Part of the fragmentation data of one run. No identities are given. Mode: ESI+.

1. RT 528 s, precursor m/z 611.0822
(447.295,100);(117.095,89);(389.255,79);(563.379,61);(505.338,55);(175.137,54);(87.050,54);(313.201,49);(393.212,44);(567.333,39);(133.091,37);(469.289,35);(99.086,33);(411.250,31)

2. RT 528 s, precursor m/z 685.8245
(117.095,100);(133.090,83);(175.135,76);(177.117,63);(683.439,57);(629.757,48);(629.425,46);(157.127,43);(682.746,43);(683.779,41);(447.288,38);(563.375,36);(89.064,34);(684.100,30)

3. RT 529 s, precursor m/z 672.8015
(670.459,100);(670.959,81);(669.442,32);(117.096,26);(133.090,20);(669.957,20);(175.136,18);(89.065,16);(87.050,16);(99.085,15);(177.117,13);(614.747,12);(233.178,10);(447.292,9)

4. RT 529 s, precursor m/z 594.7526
(447.295,100);(117.096,85);(505.330,85);(389.253,74);(175.138,59);(563.378,53);(349.186,50);(133.090,49);(313.201,41);(523.312,35);(465.272,34);(581.349,31);(331.211,30);(89.064,30)

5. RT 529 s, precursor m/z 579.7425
(117.096,100);(389.254,82);(505.340,65);(175.136,65);(447.292,62);(313.201,49);(563.379,49);(99.086,39);(89.064,36);(133.092,32);(305.161,30);(425.265,30);(421.244,29);(371.242,27)

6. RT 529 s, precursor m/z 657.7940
(117.095,100);(175.138,80);(177.115,62);(133.090,54);(99.086,43);(89.065,42);(87.049,37);(655.091,37);(655.430,37);(389.254,35);(157.128,33);(115.080,33);(233.177,28);(447.290,28)

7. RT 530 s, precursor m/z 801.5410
(801.530,100);(117.096,11);(175.137,10);(447.292,6);(157.127,5);(767.473,5);(186.128,5);(593.353,5);(233.178,5);(563.380,5);(709.443,4);(99.085,4);(505.339,4);(389.255,4)

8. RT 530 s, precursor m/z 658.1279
(117.096,100);(133.090,79);(175.137,71);(157.127,58);(99.085,58);(89.066,56);(655.435,49);(177.117,44);(115.080,41);(505.330,38);(87.049,37);(389.254,37);(447.293,37);(579.373,35)

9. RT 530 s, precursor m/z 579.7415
(389.255,100);(117.097,78);(175.137,63);(505.338,62);(447.298,62);(313.204,51);(563.378,44);(537.329,37);(425.262,36);(331.212,34);(483.309,32);(371.242,32);(506.339,31);(133.091,31)

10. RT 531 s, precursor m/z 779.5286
(779.517,100);(117.095,10);(175.137,7);(447.295,6);(186.129,5);(389.254,4);(99.085,4);(607.368,4);(233.177,4);(505.336,4);(115.080,4);(491.287,4);(549.326,3);(157.126,3)

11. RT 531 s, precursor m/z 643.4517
(117.096,100);(175.138,61);(133.091,50);(640.420,47);(99.086,42);(89.065,40);(233.179,33);(177.117,31);(157.126,30);(389.251,29);(447.292,28);(103.043,27);(377.219,27);(505.338,26)

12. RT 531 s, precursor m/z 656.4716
(117.096,100);(133.088,55);(175.137,47);(389.253,42);(157.127,41);(447.289,37);(87.049,34);(233.180,34);(654.412,31);(99.086,30);(177.116,29);(563.378,29);(89.064,26);(654.755,23)

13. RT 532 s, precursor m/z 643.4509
(117.096,100);(175.137,80);(133.090,69);(447.294,64);(89.065,62);(389.252,54);(87.049,47);(505.339,46);(157.127,45);(99.086,40);(419.267,38);(233.179,38);(593.393,36);(640.411,34)

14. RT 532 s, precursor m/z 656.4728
(117.096,100);(175.137,62);(389.252,59);(133.091,50);(505.339,48);(157.125,42);(447.294,42);(654.416,40);(99.087,38);(115.081,35);(654.086,35);(233.177,34);(89.065,34);(177.118,28)

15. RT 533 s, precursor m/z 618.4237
(615.743,100);(615.407,82);(616.077,77);(117.095,73);(175.138,68);(447.294,55);(389.251,49);(563.378,38);(133.089,31);(616.407,31);(363.165,30);(505.336,29);(99.086,28);(540.007,28)

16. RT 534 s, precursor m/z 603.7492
(117.096,100);(389.255,81);(175.138,62);(505.330,58);(601.058,48);(600.719,45);(447.297,44);(331.210,42);(563.375,38);(233.179,37);(601.391,35);(371.246,33);(103.044,30);(403.238,29)

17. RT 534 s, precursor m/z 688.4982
(117.097,100);(686.449,92);(686.955,83);(175.137,64);(447.293,56);(389.252,51);(505.338,49);(563.377,47);(115.080,45);(233.177,41);(621.419,39);(679.459,30);(157.108,27);(108.091,23)

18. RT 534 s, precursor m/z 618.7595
(615.741,100);(615.406,89);(616.076,60);(117.095,32);(616.411,25);(389.254,21);(447.294,21);(175.138,19);(505.333,16);(87.050,12);(89.065,12);(363.165,12);(331.213,11);(563.379,11)

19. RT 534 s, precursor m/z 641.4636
(117.096,100);(447.296,72);(639.414,71);(563.376,60);(175.137,57);(133.090,51);(115.081,47);(389.254,46);(505.335,46);(371.241,41);(89.065,36);(621.421,34);(233.177,34);(157.128,32)

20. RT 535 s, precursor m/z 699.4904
(447.293,100);(505.337,94);(117.095,94);(389.253,88);(175.136,83);(563.377,67);(621.418,61);(679.462,49);(186.128,46);(233.179,38);(157.109,37);(313.203,36);(157.126,34);(506.336,33)

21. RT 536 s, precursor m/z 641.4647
(117.095,100);(639.415,86);(447.293,65);(639.744,65);(175.137,63);(389.253,55);(505.335,53);(563.375,45);(133.091,38);(437.236,37);(621.417,33);(177.116,32);(115.081,31);(611.360,31)

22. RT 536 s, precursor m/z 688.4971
(117.095,100);(175.137,71);(686.449,63);(686.955,59);(505.335,57);(447.293,53);(389.253,53);(133.091,42);(157.126,41);(563.377,38);(115.079,36);(233.180,33);(621.420,27);(89.065,26)

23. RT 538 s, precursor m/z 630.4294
(355.072,100);(223.068,61);(299.064,52);(356.073,33);(285.013,33);(225.046,27);(371.104,23);(359.031,20);(357.070,18);(300.065,14);(286.014,11);(224.068,11);(281.054,10);(389.253,10)

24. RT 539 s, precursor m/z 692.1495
(117.096,100);(175.137,71);(99.086,50);(133.091,46);(177.116,37);(157.127,35);(447.293,34);(115.081,32);(505.333,31);(621.418,30);(389.249,28);(349.184,27);(563.376,27);(89.066,25)

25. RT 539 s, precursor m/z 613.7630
(447.292,100);(117.096,96);(175.137,89);(389.252,75);(505.335,59);(563.371,59);(233.177,41);(133.090,38);(331.213,38);(355.073,36);(611.389,36);(349.187,36);(581.348,28);(371.241,28)

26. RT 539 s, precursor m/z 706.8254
(117.096,100);(175.136,70);(133.090,62);(99.085,52);(703.456,48);(157.128,47);(177.116,47);(233.179,44);(447.292,43);(563.380,39);(648.771,36);(115.080,34);(505.332,31);(144.081,28)

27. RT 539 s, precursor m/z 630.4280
(355.072,100);(299.065,62);(223.067,56);(285.013,34);(356.073,33);(359.031,27);(225.047,26);(371.104,25);(117.096,20);(357.071,19);(389.252,18);(447.297,17);(300.063,15);(505.334,15)

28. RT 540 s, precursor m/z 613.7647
(389.253,100);(447.294,89);(117.095,87);(505.332,85);(563.371,59);(175.136,51);(610.399,44);(610.731,42);(465.266,40);(133.090,40);(99.085,40);(349.184,36);(371.243,34);(611.395,31)

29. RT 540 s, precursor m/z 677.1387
(117.096,100);(175.138,67);(133.090,62);(177.117,50);(89.065,45);(99.085,42);(115.081,38);(157.127,36);(674.109,34);(87.051,29);(667.424,28);(391.234,27);(144.083,27);(651.427,26)

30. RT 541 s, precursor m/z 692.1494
(117.095,100);(175.137,95);(133.091,79);(157.128,68);(233.177,63);(563.379,60);(115.079,58);(447.296,57);(177.117,57);(419.266,45);(679.460,41);(389.252,38);(144.081,37);(651.429,35)

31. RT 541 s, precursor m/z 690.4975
(117.097,100);(175.138,81);(688.107,66);(688.446,57);(133.090,52);(99.086,50);(115.081,49);(447.292,46);(505.334,46);(688.780,44);(157.126,41);(89.066,37);(389.253,37);(687.416,34)

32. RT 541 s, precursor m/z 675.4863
(117.096,100);(133.091,89);(175.137,64);(177.117,42);(115.081,39);(89.065,39);(99.086,32);(233.179,28);(673.427,27);(157.127,26);(653.410,24);(521.334,24);(672.407,23);(667.430,23)

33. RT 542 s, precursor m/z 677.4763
(117.096,100);(133.091,58);(175.138,56);(89.066,50);(157.127,34);(115.079,33);(177.116,32);(99.086,31);(563.374,30);(87.049,28);(233.178,27);(505.333,24);(447.295,23);(419.266,21)

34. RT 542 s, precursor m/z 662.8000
(117.096,100);(133.091,93);(175.138,80);(659.434,49);(659.767,46);(157.126,45);(447.293,44);(177.118,44);(659.693,43);(505.335,43);(99.086,42);(389.250,37);(477.306,37);(115.081,34)

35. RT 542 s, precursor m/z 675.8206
(117.095,100);(175.138,75);(133.091,68);(177.116,39);(89.066,38);(233.177,36);(99.085,34);(673.774,29);(87.049,29);(673.421,28);(157.127,28);(672.740,27);(393.212,27);(115.081,27)

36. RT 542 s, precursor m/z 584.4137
(301.159,100);(447.295,48);(505.334,46);(117.096,40);(175.137,40);(389.254,39);(563.376,33);(133.090,31);(371.246,29);(299.137,28);(313.201,27);(551.339,24);(435.258,23);(374.227,22)

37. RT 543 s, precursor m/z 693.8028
(117.096,100);(175.136,70);(447.297,69);(505.333,59);(389.253,56);(563.374,54);(133.091,54);(115.080,42);(157.126,36);(144.083,34);(621.420,32);(331.212,28);(564.352,27);(641.377,27)

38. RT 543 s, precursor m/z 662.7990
(117.096,100);(133.090,71);(175.136,60);(99.086,40);(505.335,39);(89.065,39);(659.435,31);(177.116,31);(233.178,30);(389.250,29);(447.290,28);(87.048,28);(115.081,26);(157.126,23)

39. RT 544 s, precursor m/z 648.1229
(117.095,100);(175.137,80);(133.091,63);(115.080,58);(645.092,49);(644.754,41);(233.178,38);(563.374,36);(157.126,35);(99.086,33);(89.066,33);(621.416,33);(87.050,33);(447.293,32)

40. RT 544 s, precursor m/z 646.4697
(117.096,100);(175.137,61);(133.090,53);(644.746,44);(99.086,43);(177.117,39);(157.127,37);(389.252,37);(405.249,36);(233.178,36);(87.051,34);(391.233,32);(505.336,32);(115.080,31)

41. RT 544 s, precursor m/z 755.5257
(117.095,100);(175.137,79);(752.016,64);(133.090,63);(157.127,35);(99.085,34);(177.115,32);(751.514,32);(115.079,32);(233.180,26);(711.958,25);(752.518,25);(188.106,24);(87.050,23)

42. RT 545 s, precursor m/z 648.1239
(117.096,100);(175.136,76);(133.090,59);(157.127,46);(115.080,44);(389.250,43);(89.065,40);(505.334,40);(87.049,38);(563.380,37);(177.118,36);(99.084,34);(644.758,33);(447.293,32)

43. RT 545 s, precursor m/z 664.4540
(117.096,100);(175.137,76);(389.254,71);(447.296,69);(505.339,49);(621.418,48);(133.091,43);(177.117,41);(563.374,41);(87.049,38);(433.270,35);(549.353,35);(115.080,34);(89.064,32)

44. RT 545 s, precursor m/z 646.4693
(117.096,100);(133.090,67);(177.117,59);(157.127,52);(175.137,50);(643.416,50);(389.252,48);(233.180,48);(644.758,47);(447.295,46);(505.335,43);(99.086,40);(563.380,39);(593.383,36)

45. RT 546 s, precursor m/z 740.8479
(117.096,100);(175.137,78);(447.295,47);(133.091,42);(505.336,39);(737.498,38);(467.313,38);(157.126,38);(389.251,34);(115.081,33);(621.418,32);(438.290,30);(233.177,30);(99.086,30)

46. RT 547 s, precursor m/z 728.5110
(728.500,100);(389.253,10);(447.294,9);(117.096,9);(505.337,8);(175.138,8);(563.378,8);(621.420,6);(679.460,4);(186.129,4);(233.178,4);(157.126,4);(99.085,4);(157.109,3)

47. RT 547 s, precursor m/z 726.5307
(175.137,100);(117.096,93);(447.296,71);(505.336,69);(563.378,60);(389.253,60);(679.461,46);(621.418,46);(233.180,43);(133.091,32);(157.126,31);(99.085,31);(331.214,28);(186.129,26)

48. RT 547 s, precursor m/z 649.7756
(117.096,100);(505.338,90);(389.254,87);(447.296,84);(175.137,78);(133.090,60);(563.376,56);(621.419,46);(393.212,42);(99.086,39);(89.065,33);(440.272,33);(625.382,31);(233.179,29)

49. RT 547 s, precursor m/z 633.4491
(117.095,100);(505.333,71);(175.137,64);(631.911,56);(389.253,55);(133.089,51);(447.292,44);(349.186,41);(115.081,40);(563.371,37);(89.064,36);(87.049,32);(233.178,30);(630.418,30)

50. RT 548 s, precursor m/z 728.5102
(117.096,100);(447.295,96);(505.335,82);(563.376,67);(175.138,62);(389.251,61);(621.420,57);(157.128,39);(679.460,38);(133.090,33);(115.080,33);(99.086,32);(233.178,31);(186.127,28)

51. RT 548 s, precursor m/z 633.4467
(117.096,100);(447.292,74);(389.251,73);(175.136,67);(505.334,65);(133.090,51);(563.376,50);(621.418,46);(233.177,39);(631.910,39);(581.349,38);(89.065,35);(99.086,34);(407.229,34)

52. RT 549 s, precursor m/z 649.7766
(447.295,100);(505.336,89);(117.096,86);(175.136,76);(389.253,71);(393.213,67);(563.380,65);(621.422,51);(625.379,49);(157.128,49);(313.201,44);(498.309,44);(233.180,42);(133.090,39)

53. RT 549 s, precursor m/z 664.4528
(389.251,100);(505.338,93);(447.294,91);(117.096,79);(175.137,78);(563.379,66);(87.049,62);(611.363,45);(621.415,43);(233.178,43);(99.086,43);(520.323,41);(437.238,39);(313.200,34)

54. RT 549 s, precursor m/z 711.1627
(117.096,100);(175.137,85);(133.090,64);(177.117,54);(233.178,52);(115.080,47);(157.128,43);(708.129,38);(99.086,38);(89.066,37);(667.428,34);(708.465,31);(681.440,30);(144.082,30)

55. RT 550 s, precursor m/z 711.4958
(117.096,100);(133.091,78);(175.138,72);(89.065,44);(115.081,43);(99.085,42);(177.117,40);(87.049,38);(233.180,36);(157.126,36);(144.082,31);(708.132,26);(681.440,24);(707.789,21)

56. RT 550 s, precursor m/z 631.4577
(447.292,100);(629.410,98);(629.744,97);(505.334,91);(117.097,86);(389.253,71);(563.375,68);(621.418,64);(349.185,57);(175.137,57);(177.115,42);(233.179,39);(133.090,33);(99.086,31)

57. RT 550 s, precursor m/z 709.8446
(117.096,100);(175.137,80);(707.472,63);(177.117,61);(133.090,61);(707.793,54);(99.086,53);(708.128,52);(233.179,49);(157.127,46);(89.065,33);(115.080,30);(706.765,29);(87.050,27)

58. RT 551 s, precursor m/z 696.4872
(117.096,100);(175.137,72);(133.090,68);(99.086,50);(177.116,44);(115.080,43);(157.126,42);(693.788,41);(693.447,37);(89.065,36);(447.285,31);(609.380,30);(694.125,30);(377.219,29)

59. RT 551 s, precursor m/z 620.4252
(389.255,100);(117.096,95);(175.137,95);(447.296,94);(505.338,91);(133.091,72);(563.379,66);(483.309,56);(157.125,47);(313.200,47);(115.080,46);(454.288,46);(87.049,44);(99.086,42)

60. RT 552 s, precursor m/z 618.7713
(117.096,100);(447.295,87);(389.255,81);(505.336,76);(563.378,65);(175.137,57);(363.204,45);(133.090,44);(331.214,42);(595.363,38);(313.201,37);(99.086,35);(177.116,35);(157.127,34)

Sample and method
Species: Mus musculus
Mass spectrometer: impact
Study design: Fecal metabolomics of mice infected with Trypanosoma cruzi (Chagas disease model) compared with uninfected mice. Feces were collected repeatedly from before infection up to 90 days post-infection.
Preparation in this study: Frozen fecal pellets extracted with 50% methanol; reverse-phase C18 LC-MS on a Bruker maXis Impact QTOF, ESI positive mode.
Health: Chagas disease (infected)
Latitude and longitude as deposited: 32.84 N, 117.26 W
Treatment: Trypanosoma cruzi infection (CL+Luc)
Time: day 14 post-infection
Extract: 50% methanol
Method: LC-MS C18 positive ESI, maXis Impact
Material: feces
Infection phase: post
Repository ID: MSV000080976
